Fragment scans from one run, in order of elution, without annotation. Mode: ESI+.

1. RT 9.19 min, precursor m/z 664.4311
strong (>30%): 664.4319
medium (5-30%): 661.4238 662.4306 661.9000 226.9489 622.0245 433.2564 633.3354 629.4068 505.3337
weak (<5%): 117.0905 662.5839 158.9588 662.5145 320.8651 414.7718 563.3657 662.8495 252.8700 389.2455 525.3389

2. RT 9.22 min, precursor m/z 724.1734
strong (>30%): 563.3686 117.0908 447.2904 505.3274 389.2465 679.4523 621.4114 186.1221 175.1326 157.1024 233.1721 115.0749 331.2072 313.1963 721.3868 721.8835 226.9495
medium (5-30%): 680.4601 157.1196 438.2855 506.3326 467.3079 564.3760 467.8083 496.3266 409.2634 503.3137 371.2304

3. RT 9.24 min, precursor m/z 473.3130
strong (>30%): 361.1883 305.1254
medium (5-30%): 362.1907 417.2508 249.0657 306.1313 418.2545 184.8832

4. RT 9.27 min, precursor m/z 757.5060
strong (>30%): 757.5099
weak (<5%): 117.0884 447.2871 226.9491 389.2472 175.1308 563.3749 727.4805 754.4821 233.1741 755.5496 679.4503 753.9753 713.1260 728.5002 728.9888 713.4632 186.1221 157.1230 505.3262 712.7918 81.0287 621.4048 737.4835 754.5605 313.1891 755.9541 712.9678

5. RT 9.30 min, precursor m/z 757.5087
strong (>30%): 757.5104
weak (<5%): 505.3320 447.2872 563.3686 389.2479 175.1308 117.0896 621.4112 186.1211 233.1725 737.4897 679.4573 331.2036 99.0792 157.1008 712.7944 226.9474 622.4138 564.3740 506.3286 313.1954 215.1430 754.4753 728.4957 737.1343

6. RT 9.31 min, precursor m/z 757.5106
strong (>30%): 757.5105
weak (<5%): 447.2869 505.3294 117.0897 563.3690 389.2459 175.1311 679.4485 621.4122 737.4902 233.1715 186.1210 331.2099 226.9522 157.1018 371.2374

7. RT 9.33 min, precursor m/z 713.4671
strong (>30%): 713.4655
medium (5-30%): 117.0904 389.2413 175.1302 679.4552 158.9621 563.3708 233.1722 505.3280
weak (<5%): 447.2873 438.2921 87.0433 525.3453 690.4570 226.9479 409.7693 380.2455 710.4630 409.2592 694.4320 506.3316 690.9559 108.0850 467.3022 677.3531 313.1978 711.9529 669.4390

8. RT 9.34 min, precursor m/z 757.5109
strong (>30%): 757.5109
weak (<5%): 505.3286 447.2878 389.2477 563.3685 117.0898 621.4099 175.1310 679.4540 186.1225 157.1036 737.4900 233.1721 331.2068 506.3309 448.2908 157.1181 313.1963 564.3718

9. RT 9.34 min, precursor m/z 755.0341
strong (>30%): 447.2890 505.3282 117.0893 175.1312 389.2461 563.3695 621.4092 679.4546 737.4899 157.1035 233.1729 751.4908 157.1192 186.1223 751.8117 215.1416
medium (5-30%): 313.1958 564.3715 99.0799 448.2911 506.3307 680.4515 752.1426 753.4650 622.4142 331.2084 752.4857 738.4982

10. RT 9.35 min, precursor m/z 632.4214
strong (>30%): 632.4228
medium (5-30%): 629.4025 226.9491 629.7404 158.9614 630.0694 630.4089
weak (<5%): 157.1215 630.7353 90.9758 611.8965 614.7215 362.9198 117.0895 447.2890 563.3635

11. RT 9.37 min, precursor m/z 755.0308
strong (>30%): 447.2874 505.3289 117.0892 389.2474 621.4102 175.1312 563.3672 679.4496 186.1220 737.4908 157.1014 233.1706
medium (5-30%): 331.2051 506.3294 564.3716 115.0746 313.1942 753.4655 448.2904 751.4894 752.4863 680.4564 390.2494 738.4960 371.2350 751.8170 99.0789 752.1458

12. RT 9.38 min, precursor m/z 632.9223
strong (>30%): 632.9255 226.9493 629.7324 630.0724
medium (5-30%): 158.9614 630.4030 629.3972 631.4073 90.9739 631.3809 157.1194 629.4636 621.1470 362.9205 630.7424 631.0828

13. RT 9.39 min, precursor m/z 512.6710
strong (>30%): 512.6691 509.5785
medium (5-30%): 510.5794 184.8875 90.9756 389.2454 158.9599 252.8715 226.9496 135.0004 242.8456

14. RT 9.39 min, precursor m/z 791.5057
strong (>30%): 757.5099 758.0115 758.5123
medium (5-30%): 759.0166 791.5121
weak (<5%): 759.5120 756.5073

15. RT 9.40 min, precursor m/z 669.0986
strong (>30%): 669.1008
medium (5-30%): 226.9484 667.4411 622.0259 666.4415 666.2031 666.9193 657.4207 665.4618 633.3404
weak (<5%): 158.9614 666.7029 633.8248 311.2912 665.9395 667.1884 632.4239 644.7374 389.2477 625.3677 665.9041 409.2640 265.9549 645.0816 666.6489

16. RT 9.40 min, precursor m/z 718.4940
strong (>30%): 716.7734 438.2826 693.1068 716.4583 715.9545 409.2623 389.2459 692.7722 380.2418 467.3060 716.2017 496.3234 447.2879 505.3260 525.3447 715.4443 226.9489 175.1293 693.4377 117.0887 438.7812 313.1969 679.4483 716.7051 554.3622 496.8267 157.1176 698.1223

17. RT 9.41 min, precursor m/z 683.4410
strong (>30%): 683.4443
medium (5-30%): 663.7585 663.4142 365.1326 680.4229 117.0891 366.1341 680.1799 646.6637 679.9325 337.1003 668.4290 668.9280
weak (<5%): 226.9494 646.4100 647.1506 679.6779 679.4395 664.4295 389.2501 646.9196 664.1000 186.1244 680.0749 338.1031 639.4255 680.7484 659.4174

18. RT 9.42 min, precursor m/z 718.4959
strong (>30%): 716.7805 716.2069 409.2646 389.2453 716.7038 438.2834 447.2844 692.7714 716.4456 467.3033 525.3494 175.1326 693.0996 496.3245 715.9513 380.2437 679.4467 505.3234 554.3679 525.8447 693.4450 438.7858 157.1204 467.8044 621.4097 157.1025 117.0888 371.2378

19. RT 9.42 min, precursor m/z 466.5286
strong (>30%): 466.5294
medium (5-30%): 184.8851 90.9740 129.9879
weak (<5%): 464.4200

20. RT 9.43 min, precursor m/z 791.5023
strong (>30%): 757.5096 758.0121 758.5128
medium (5-30%): 759.0132 791.5106 756.5002 757.0079 789.1970 788.0289 789.5331 226.9500
weak (<5%): 759.5126 747.4818 605.5461

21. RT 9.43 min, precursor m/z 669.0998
strong (>30%): 669.1019
medium (5-30%): 226.9491 666.1917 665.9454 667.4375 648.7471 622.0153 633.3333 645.0800 158.9646 389.2516 117.0905 133.0837 635.8988
weak (<5%): 175.1318 649.4193 666.6956 666.9410 144.0749 649.0786 498.8030 81.0297 666.4468 447.2907 90.9736 355.2548 311.2905 650.6677

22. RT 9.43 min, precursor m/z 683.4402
strong (>30%): 683.4437
medium (5-30%): 663.4177 663.7557 679.9276 680.4271 681.4454 664.0952 680.1814 226.9494 365.1321 646.6659 668.4177 646.9122 664.4255 680.0878 158.9617 668.6064 668.6760 680.6901
weak (<5%): 131.0681 680.7574 366.1356 679.7667 646.4104 447.2956 680.9407 668.9216 647.4024

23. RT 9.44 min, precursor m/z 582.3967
strong (>30%): 582.3954
medium (5-30%): 580.3657
weak (<5%): 158.9616 184.8890 90.9744 226.9471 320.8579 580.6442 310.8289 579.5556

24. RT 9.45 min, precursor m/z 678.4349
strong (>30%): 678.4345 365.1320
medium (5-30%): 654.4290 654.0948 337.1011 654.7636 366.1343 655.0925 226.9472 200.9485 336.9256 675.4428 338.1029
weak (<5%): 158.9606 646.4130 675.3952 646.6664 661.6696 447.2890 658.4025 563.3604 675.4991 611.3144 319.2211 674.9188 675.9254 157.1201

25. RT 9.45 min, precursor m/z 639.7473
strong (>30%): 639.7512
medium (5-30%): 637.1746 637.4289 637.6797 636.9258 636.4042 624.8897 624.6426 624.4030 636.1541
weak (<5%): 637.9291 637.5206 625.1492 636.6664 117.0871 158.9605 89.0592 615.4031 432.2666 129.9859 396.2357 617.0602 464.8694 619.7335

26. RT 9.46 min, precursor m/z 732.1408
strong (>30%): 732.1379
medium (5-30%): 226.9493 716.1977 730.4717 716.4548 729.4557 320.8601 715.9443 729.7936 728.9793 252.8735 716.7062 158.9622 728.4805 175.1305
weak (<5%): 716.9495 233.1713 729.9901 117.0910 694.1994 87.0423 388.8461 99.0836 115.0732 678.1021 699.3818 313.1966

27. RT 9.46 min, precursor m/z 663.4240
strong (>30%): 661.4428 663.4278
medium (5-30%): 639.4164 639.7510 226.9491 646.6521 640.0818 661.1692 252.8737 646.9097 320.8593 157.1219 158.9632 646.4106 184.8868 661.6679 660.9247 175.1358
weak (<5%): 622.0264 388.8481 659.8110 660.4196

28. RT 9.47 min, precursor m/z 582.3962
strong (>30%): 582.3962
weak (<5%): 580.3639 226.9470 580.0340 158.9604 580.7000 184.8870 310.8299 242.8407 579.3991 558.0121 566.3453

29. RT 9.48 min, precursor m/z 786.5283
strong (>30%): 786.5302
weak (<5%): 761.8249 757.5089 761.4944 226.9487 563.3724 762.1469 505.3273 117.0899 447.2882 175.1300 186.1228 157.1028 737.4835 389.2482 756.5034 679.4528 784.5348 762.4876 783.5133 758.0149 621.4092 331.2039 233.1720 506.3295 732.8026 783.5861 741.4650

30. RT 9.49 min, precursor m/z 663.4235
strong (>30%): 661.4418 663.4288
medium (5-30%): 639.4163 639.7518 640.0823
weak (<5%): 226.9496 320.8622

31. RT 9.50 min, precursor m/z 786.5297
strong (>30%): 786.5295
weak (<5%): 447.2867 117.0891 505.3298 175.1301 563.3674 621.4099 679.4528 389.2435 737.4890 186.1219 226.9483 761.8247 233.1724 99.0790 157.1011 762.1538 757.5084 761.4864 784.5181 622.4091 506.3275 448.2912 783.5762 215.1405 184.0715 503.3062

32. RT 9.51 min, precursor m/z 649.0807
strong (>30%): 649.0812 337.1011 646.6599 646.4087
medium (5-30%): 624.7371 646.9067 625.0731 625.4077 647.4139 647.1548 635.6459 226.9509 338.1041 625.7413 157.1208 158.9641 635.4046 611.4060 633.1964 613.6354 646.5066 636.1632 645.4882 505.3184 611.8134

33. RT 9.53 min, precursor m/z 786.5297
strong (>30%): 786.5292
weak (<5%): 447.2855 389.2448 505.3318 175.1304 563.3691 621.4067 679.4478 117.0892 186.1213 737.4889 157.1018 157.1177 233.1713 215.1428 448.2926 622.4131

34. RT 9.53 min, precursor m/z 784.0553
strong (>30%): 780.8310 781.1683 505.3280 781.5078 563.3683 117.0896 389.2443 447.2874 175.1313 621.4081 679.4501 737.4916 186.1230
medium (5-30%): 157.1019 233.1704 781.8459 215.1418 622.4109 780.4830 331.2036 738.4921 680.4514 313.1951 448.2880 226.9487 725.8223 115.0743 725.4910

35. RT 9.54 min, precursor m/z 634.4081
strong (>30%): 634.4074 226.9482 158.9635
medium (5-30%): 632.4214 610.0582 610.4042 90.9752 610.7392 371.2367 631.8955 599.3912 157.1214
weak (<5%): 389.2418 583.4054 265.9589 252.8741 631.0835 227.9562 359.8669

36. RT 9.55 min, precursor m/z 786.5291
strong (>30%): 786.5292
weak (<5%): 447.2868 505.3264 563.3677 621.4080 389.2462 117.0887 679.4480 175.1310 186.1213 737.4913 233.1710 157.1022 506.3302

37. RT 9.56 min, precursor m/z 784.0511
strong (>30%): 781.1699 781.5044 780.8370 505.3274 447.2859 563.3684 621.4082 389.2452 117.0894 175.1313 679.4528 737.4904 186.1219 781.8384
medium (5-30%): 157.1008 622.4125 313.1946 157.1196 564.3737 506.3327 680.4533 448.2887 233.1718 331.2020 390.2502 780.4906 738.4945 782.1786

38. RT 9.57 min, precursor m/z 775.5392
strong (>30%): 505.3277 389.2445 447.2867 563.3680 117.0888 621.4098 679.4486 175.1308 233.1705 737.4913 313.1953 186.1223 157.1023 331.2046 157.1186
medium (5-30%): 622.4123 99.0791 448.2895 564.3694 371.2359 738.4948 115.0733 503.3105 506.3343 226.9486 751.8190 680.4460 772.5064

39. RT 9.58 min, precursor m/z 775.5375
strong (>30%): 505.3277 389.2451 447.2866 563.3695 117.0894 175.1308 621.4092 679.4504 737.4909 331.2034 186.1220 233.1724 506.3273 448.2892 157.1018 157.1198
medium (5-30%): 313.1906 115.0731 680.4577 99.0790 622.4121 751.8192 772.4986 564.3697 738.4899 390.2496 503.3076 561.3552

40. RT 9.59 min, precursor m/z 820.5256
strong (>30%): 786.5282 787.0305 787.5341
medium (5-30%): 788.0357 795.8405
weak (<5%): 788.5322

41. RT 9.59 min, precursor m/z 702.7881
strong (>30%): 702.7877 226.9478
medium (5-30%): 158.9610 683.4345 362.9192 699.8667 682.9313 699.3651 699.9615 683.6806 699.7595 672.1799 683.1002 683.9281 699.4343 683.1751
weak (<5%): 563.3686 700.4581 686.6919 660.9187 252.8725 684.1917 175.1283 117.0892 90.9764 389.2361 672.4316 700.0867

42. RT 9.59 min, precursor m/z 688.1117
strong (>30%): 688.1132
medium (5-30%): 672.4256 672.1777 686.4413 671.9266 685.4700 684.9694
weak (<5%): 685.4320 389.2444 226.9458 672.6823 117.0908 684.4240 233.1727 664.4160 685.6212 447.2888 664.0971 563.3622 671.6395 505.3300 352.7957 685.0968 655.8384 671.4138 673.4534 625.3599 655.3473

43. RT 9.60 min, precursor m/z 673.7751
strong (>30%): 673.7717 671.9236 672.1747
medium (5-30%): 661.4177 671.4088 365.1316 226.9500 671.2095 660.9235 661.1714
weak (<5%): 200.9513 671.0266 671.6249 639.1684 90.9755 671.8142 671.5189 649.7491 670.4473 265.9556 158.9624 117.0888 144.0748 133.0850 665.4431

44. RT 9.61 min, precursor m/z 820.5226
strong (>30%): 786.5287 787.0308 787.5332
medium (5-30%): 788.0314 795.8429 788.5319 795.5165 785.5209

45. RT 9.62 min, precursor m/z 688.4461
strong (>30%): 688.4483
medium (5-30%): 686.4398 686.6863 226.9494 686.9357 671.9138 672.1718 672.4288 685.4481
weak (<5%): 655.3415 668.4340 650.1501 684.9666 158.9614 664.4415 469.2876 664.0918 668.7439 672.6763 686.7837 117.0889 216.9201 99.0805 565.4337 184.8857 129.9873 505.3094 686.6306

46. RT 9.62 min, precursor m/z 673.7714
strong (>30%): 673.7722
medium (5-30%): 672.1733 671.9260 226.9454 671.4150 660.9182
weak (<5%): 158.9613 661.4231 670.4201 337.1002 639.3643 365.1303 671.2244 671.6271 336.9234 672.0463 638.9122 200.9464 639.1611 129.9876 589.3143 661.1656 505.3110 670.9459 400.7957

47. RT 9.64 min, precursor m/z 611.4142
strong (>30%): 611.4142
weak (<5%): 609.2872 200.9494 608.1583 609.6235 158.9618 609.3710 337.1010 226.9470 609.7304 283.2582 609.4236 252.8719 609.8713 590.0431 173.1511 282.2841 607.9091 591.6169 135.0008 423.3557

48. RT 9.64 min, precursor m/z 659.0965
strong (>30%): 659.0963
medium (5-30%): 639.4062 657.3552 320.8611 639.1488 656.4321 657.4227 655.8445 252.8723 656.1855 216.9203 226.9494 655.9373
weak (<5%): 638.9016 657.4936 158.9639 157.1209 363.1900 656.3406 656.6834 357.2726 634.7423 505.3191 389.2453 656.8394

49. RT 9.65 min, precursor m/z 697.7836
strong (>30%): 697.7783 673.7734 226.9505 673.4362
medium (5-30%): 674.0952 694.4407 694.1833 158.9613 660.9191 674.4455 694.6816 695.2169 695.5349 661.1675 661.6671 695.4534 683.1870 294.9357 157.1198 661.4193 265.9605 678.4440 694.9371
weak (<5%): 694.5342 90.9721 674.7853 218.9178 447.2835

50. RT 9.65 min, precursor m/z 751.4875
strong (>30%): 751.4835 725.8229 749.4918 725.4854 726.1541
medium (5-30%): 726.4872 748.4855 730.9639 730.7112 748.9831 731.2189 226.9496 749.1292 749.7998 748.7784 216.9222
weak (<5%): 731.4736 727.1537 721.3758 158.9578 702.8024 719.7043 749.0836 726.8283 708.4469 726.7739 727.4533 731.9656

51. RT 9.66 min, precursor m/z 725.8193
strong (>30%): 725.8197
medium (5-30%): 722.4683 722.8011 722.1285 723.1373
weak (<5%): 723.4658 467.3044 525.3444 505.3240 496.3234 409.2574 438.2831 226.9488 351.2201 389.2448 447.2874 563.3691 320.8598 252.8741 702.7848 331.2054 175.1293 380.2402 690.4613 117.0898 467.8087 525.8512 679.4434

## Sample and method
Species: Homo sapiens
MS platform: impact
Clinical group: healthy
Material: feces
Method: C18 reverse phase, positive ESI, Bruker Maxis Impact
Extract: methanol-water (1:1)
Project: SEED Grants - - Fecal
MassIVE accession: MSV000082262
